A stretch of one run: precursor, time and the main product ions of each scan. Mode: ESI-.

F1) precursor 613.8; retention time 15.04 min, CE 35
|mass|Intensity (%)|
|:---|:---|
|464.9|17|
|499.9|8|
|539.9|11|
|568.3|65|
|576.0|20|
|578.0|63|
|581.3|40|
|582.3|38|
|595.7|35|
|604.4|100|

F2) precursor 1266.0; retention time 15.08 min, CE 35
|mass|Intensity (%)|
|:---|:---|
|1005.9|42|
|1106.1|100|
|1219.4|7|

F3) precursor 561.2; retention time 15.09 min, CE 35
|mass|Intensity (%)|
|:---|:---|
|184.9|18|
|467.0|21|
|486.7|12|
|514.8|72|
|515.8|21|
|525.1|15|
|533.0|21|
|542.9|100|
|543.6|17|
|552.4|13|

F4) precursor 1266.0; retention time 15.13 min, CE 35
|mass|Intensity (%)|
|:---|:---|
|581.0|6|
|1005.9|45|
|1106.1|100|
|1219.6|11|

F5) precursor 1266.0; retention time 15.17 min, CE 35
|mass|Intensity (%)|
|:---|:---|
|1106.0|100|

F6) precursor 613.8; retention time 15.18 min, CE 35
|mass|Intensity (%)|
|:---|:---|
|513.9|22|
|520.8|29|
|529.9|75|
|551.8|27|
|567.6|100|
|581.5|39|
|595.5|58|
|604.5|90|

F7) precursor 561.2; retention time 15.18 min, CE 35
|mass|Intensity (%)|
|:---|:---|
|455.7|59|
|498.9|33|
|500.1|22|
|514.9|100|
|516.8|27|
|528.8|71|
|534.7|17|
|538.3|61|
|543.4|80|
|552.6|23|

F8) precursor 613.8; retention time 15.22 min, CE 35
|mass|Intensity (%)|
|:---|:---|
|523.8|76|
|525.9|87|
|539.7|100|
|552.8|40|
|566.9|90|
|570.9|30|
|595.3|57|
|596.8|32|
|604.9|67|
|613.9|73|

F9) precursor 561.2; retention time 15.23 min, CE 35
|mass|Intensity (%)|
|:---|:---|
|449.9|42|
|471.0|11|
|486.9|15|
|516.1|32|
|523.9|42|
|534.1|21|
|538.8|37|
|544.8|100|
|547.4|11|
|552.5|40|

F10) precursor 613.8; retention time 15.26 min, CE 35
|mass|Intensity (%)|
|:---|:---|
|566.8|52|
|568.0|57|
|569.5|44|
|571.5|41|
|595.7|100|
|614.1|66|

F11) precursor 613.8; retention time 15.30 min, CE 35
|mass|Intensity (%)|
|:---|:---|
|505.6|10|
|528.1|49|
|540.7|10|
|583.6|59|
|591.1|32|
|592.7|53|
|594.7|24|
|595.6|100|
|605.6|19|
|607.3|19|

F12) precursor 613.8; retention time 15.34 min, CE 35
|mass|Intensity (%)|
|:---|:---|
|533.3|41|
|543.0|64|
|552.9|69|
|558.8|50|
|567.9|40|
|570.9|41|
|581.4|39|
|595.9|100|
|605.5|78|
|613.9|56|

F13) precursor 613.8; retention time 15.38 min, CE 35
|mass|Intensity (%)|
|:---|:---|
|478.9|15|
|496.8|10|
|525.4|14|
|533.8|25|
|567.5|65|
|578.2|18|
|591.1|80|
|595.8|53|
|596.7|100|

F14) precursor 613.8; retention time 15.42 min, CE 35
|mass|Intensity (%)|
|:---|:---|
|483.6|63|
|512.8|42|
|517.8|24|
|523.6|27|
|552.1|88|
|555.0|91|
|567.8|79|
|575.5|27|
|576.7|81|
|582.0|100|

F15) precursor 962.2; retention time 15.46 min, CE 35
|mass|Intensity (%)|
|:---|:---|
|816.4|52|
|887.7|32|
|894.7|30|
|917.0|100|
|944.5|49|
|962.6|23|

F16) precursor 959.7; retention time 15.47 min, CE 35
|mass|Intensity (%)|
|:---|:---|
|950.8|100|

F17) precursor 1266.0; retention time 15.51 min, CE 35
|mass|Intensity (%)|
|:---|:---|
|1006.0|16|
|1106.1|100|
|1254.5|28|
|1258.6|5|

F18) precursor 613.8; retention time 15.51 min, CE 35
|mass|Intensity (%)|
|:---|:---|
|256.1|31|
|567.7|24|
|596.9|43|
|604.4|100|
|606.0|10|
|607.9|16|

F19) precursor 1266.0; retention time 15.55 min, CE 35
|mass|Intensity (%)|
|:---|:---|
|1006.0|21|
|1105.9|100|
|1242.3|8|

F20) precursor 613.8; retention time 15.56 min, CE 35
|mass|Intensity (%)|
|:---|:---|
|422.0|79|
|487.8|98|
|523.9|71|
|528.2|36|
|546.9|34|
|569.5|54|
|582.0|100|
|584.9|34|
|595.6|88|
|596.6|67|

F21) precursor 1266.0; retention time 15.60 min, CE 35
|mass|Intensity (%)|
|:---|:---|
|352.5|6|
|905.9|12|
|1005.9|15|
|1105.9|100|

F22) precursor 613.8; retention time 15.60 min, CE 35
|mass|Intensity (%)|
|:---|:---|
|467.6|72|
|548.8|81|
|567.9|72|
|584.3|41|
|586.9|38|
|590.5|70|
|601.7|28|
|605.2|100|

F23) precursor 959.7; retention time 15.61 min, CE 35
|mass|Intensity (%)|
|:---|:---|
|407.1|61|
|624.5|59|
|885.7|100|

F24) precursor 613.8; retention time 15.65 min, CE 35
|mass|Intensity (%)|
|:---|:---|
|499.8|79|
|502.1|28|
|508.3|65|
|526.1|48|
|552.7|41|
|566.8|48|
|567.8|43|
|591.7|55|
|599.8|42|
|605.3|100|

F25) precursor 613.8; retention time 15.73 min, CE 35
|mass|Intensity (%)|
|:---|:---|
|518.0|19|
|570.1|46|
|577.2|83|
|580.4|75|
|585.1|46|
|595.9|25|
|604.7|100|
|613.7|58|

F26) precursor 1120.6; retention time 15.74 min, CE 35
|mass|Intensity (%)|
|:---|:---|
|1102.6|100|
|1104.9|31|

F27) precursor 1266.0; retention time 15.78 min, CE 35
|mass|Intensity (%)|
|:---|:---|
|1005.8|34|
|1106.0|100|
|1157.1|6|

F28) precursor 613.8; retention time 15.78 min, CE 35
|mass|Intensity (%)|
|:---|:---|
|552.7|8|
|566.8|6|
|567.5|37|
|568.9|94|
|569.9|23|
|590.6|34|
|591.8|69|
|594.7|10|
|595.6|30|
|605.4|100|

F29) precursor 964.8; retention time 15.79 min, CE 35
|mass|Intensity (%)|
|:---|:---|
|921.5|36|
|941.3|100|

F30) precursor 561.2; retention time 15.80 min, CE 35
|mass|Intensity (%)|
|:---|:---|
|477.8|56|
|515.0|78|
|516.1|34|
|516.9|39|
|517.6|14|
|538.8|10|
|542.9|100|
|551.9|9|
|553.3|17|

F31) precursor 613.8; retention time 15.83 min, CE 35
|mass|Intensity (%)|
|:---|:---|
|325.6|95|
|507.8|28|
|523.8|25|
|533.5|60|
|567.7|65|
|584.8|31|
|590.8|53|
|595.6|100|
|603.9|67|
|613.9|42|

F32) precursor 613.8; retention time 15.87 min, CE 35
|mass|Intensity (%)|
|:---|:---|
|523.7|48|
|561.3|44|
|565.7|37|
|567.7|22|
|568.8|9|
|590.5|100|

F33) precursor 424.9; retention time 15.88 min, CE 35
|mass|Intensity (%)|
|:---|:---|
|252.8|23|
|307.2|56|
|350.9|100|
|363.6|31|
|379.1|54|
|382.0|28|
|388.0|69|
|396.5|38|
|407.9|34|
|411.5|33|

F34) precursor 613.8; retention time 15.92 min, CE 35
|mass|Intensity (%)|
|:---|:---|
|467.8|12|
|522.0|29|
|558.6|23|
|567.6|33|
|577.9|30|
|591.3|28|
|595.0|29|
|595.8|22|
|604.9|100|

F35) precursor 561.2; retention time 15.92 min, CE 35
|mass|Intensity (%)|
|:---|:---|
|486.9|100|
|493.8|85|
|499.9|64|
|500.7|37|
|505.0|42|
|514.9|61|
|515.7|73|
|529.9|34|
|542.5|49|
|552.0|80|

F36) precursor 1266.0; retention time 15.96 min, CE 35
|mass|Intensity (%)|
|:---|:---|
|906.3|5|
|1105.9|100|

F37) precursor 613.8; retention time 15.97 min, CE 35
|mass|Intensity (%)|
|:---|:---|
|525.2|36|
|570.6|66|
|591.1|76|
|598.9|29|
|600.0|22|
|605.2|100|

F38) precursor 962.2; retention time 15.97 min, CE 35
|mass|Intensity (%)|
|:---|:---|
|918.7|30|
|944.4|100|

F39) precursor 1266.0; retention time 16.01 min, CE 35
|mass|Intensity (%)|
|:---|:---|
|1006.3|14|
|1105.9|100|
|1249.1|16|

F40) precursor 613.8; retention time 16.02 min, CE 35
|mass|Intensity (%)|
|:---|:---|
|460.7|37|
|542.2|24|
|556.2|67|
|567.8|45|
|568.5|21|
|595.3|49|
|613.6|100|

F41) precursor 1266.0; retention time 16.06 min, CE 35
|mass|Intensity (%)|
|:---|:---|
|944.4|56|
|1006.3|42|
|1105.9|100|
|1106.6|14|

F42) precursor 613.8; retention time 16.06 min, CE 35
|mass|Intensity (%)|
|:---|:---|
|495.9|64|
|553.9|28|
|568.0|62|
|569.8|100|
|582.0|38|
|584.4|89|
|585.5|37|
|590.9|71|
|591.8|27|
|596.9|41|

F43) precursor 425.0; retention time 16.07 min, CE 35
|mass|Intensity (%)|
|:---|:---|
|340.0|16|
|340.8|14|
|378.9|17|
|379.6|28|
|380.8|12|
|382.9|29|
|384.4|15|
|406.9|100|
|415.4|72|
|416.3|8|

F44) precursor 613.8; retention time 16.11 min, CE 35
|mass|Intensity (%)|
|:---|:---|
|523.8|8|
|552.6|53|
|566.1|10|
|567.8|50|
|569.8|18|
|582.2|5|
|593.2|14|
|594.8|10|
|604.8|100|
|613.6|17|

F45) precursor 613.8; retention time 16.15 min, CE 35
|mass|Intensity (%)|
|:---|:---|
|540.0|18|
|566.9|32|
|570.5|100|
|576.1|86|
|595.6|48|
|613.9|20|

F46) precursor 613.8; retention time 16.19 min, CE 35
|mass|Intensity (%)|
|:---|:---|
|487.3|31|
|522.9|13|
|545.8|50|
|567.8|85|
|569.9|82|
|586.9|28|
|590.8|100|
|591.9|63|
|595.8|89|

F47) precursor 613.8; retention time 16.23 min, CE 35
|mass|Intensity (%)|
|:---|:---|
|523.4|71|
|539.6|16|
|567.0|23|
|567.8|100|
|568.9|13|
|569.8|16|
|582.0|14|
|591.4|74|
|595.0|33|
|595.9|24|

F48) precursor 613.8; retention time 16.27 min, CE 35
|mass|Intensity (%)|
|:---|:---|
|479.4|9|
|522.1|18|
|567.8|23|
|581.7|23|
|582.7|100|
|593.6|9|
|596.8|14|
|604.8|27|
|613.8|14|

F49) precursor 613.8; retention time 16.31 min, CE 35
|mass|Intensity (%)|
|:---|:---|
|468.7|78|
|567.4|43|
|568.1|67|
|573.1|19|
|595.5|100|

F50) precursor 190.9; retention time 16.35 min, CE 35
|mass|Intensity (%)|
|:---|:---|
|146.9|100|

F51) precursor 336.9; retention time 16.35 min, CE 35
|mass|Intensity (%)|
|:---|:---|
|146.7|12|
|191.0|92|
|262.9|10|
|291.0|17|
|292.9|100|
|326.9|4|

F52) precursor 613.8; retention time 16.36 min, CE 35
|mass|Intensity (%)|
|:---|:---|
|468.1|22|
|523.7|21|
|524.8|45|
|568.1|28|
|570.7|10|
|581.7|25|
|590.2|100|
|591.1|58|
|599.9|16|
|605.4|21|

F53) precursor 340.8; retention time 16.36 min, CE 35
|mass|Intensity (%)|
|:---|:---|
|295.0|51|
|296.9|100|
|322.9|71|

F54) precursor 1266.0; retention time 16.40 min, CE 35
|mass|Intensity (%)|
|:---|:---|
|956.0|6|
|1016.1|7|
|1106.0|100|

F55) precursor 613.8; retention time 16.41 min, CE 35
|mass|Intensity (%)|
|:---|:---|
|567.6|34|
|568.6|70|
|570.1|71|
|589.7|27|
|591.0|50|
|595.4|100|
|597.6|14|
|598.8|22|
|604.1|18|
|605.0|9|

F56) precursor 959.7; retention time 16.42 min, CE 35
|mass|Intensity (%)|
|:---|:---|
|913.6|41|
|936.9|100|
|945.0|100|

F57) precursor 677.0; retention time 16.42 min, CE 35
|mass|Intensity (%)|
|:---|:---|
|620.5|11|
|630.7|100|
|640.2|12|
|645.3|27|
|658.8|31|
|667.5|27|
|669.2|49|

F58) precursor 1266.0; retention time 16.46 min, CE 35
|mass|Intensity (%)|
|:---|:---|
|588.3|6|
|906.0|7|
|1006.2|18|
|1106.0|100|

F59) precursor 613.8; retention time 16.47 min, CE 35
|mass|Intensity (%)|
|:---|:---|
|331.5|31|
|567.7|28|
|570.9|17|
|581.8|100|
|587.0|52|
|594.8|6|
|605.9|35|
|613.8|10|

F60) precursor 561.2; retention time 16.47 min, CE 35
|mass|Intensity (%)|
|:---|:---|
|471.9|8|
|493.9|22|
|499.8|7|
|514.9|13|
|516.0|14|
|517.7|54|
|524.7|100|
|538.2|90|
|542.7|34|
|543.9|32|

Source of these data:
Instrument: LTQ-FT (Thermo Fisher Scientific)
This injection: blank or medium control
Title: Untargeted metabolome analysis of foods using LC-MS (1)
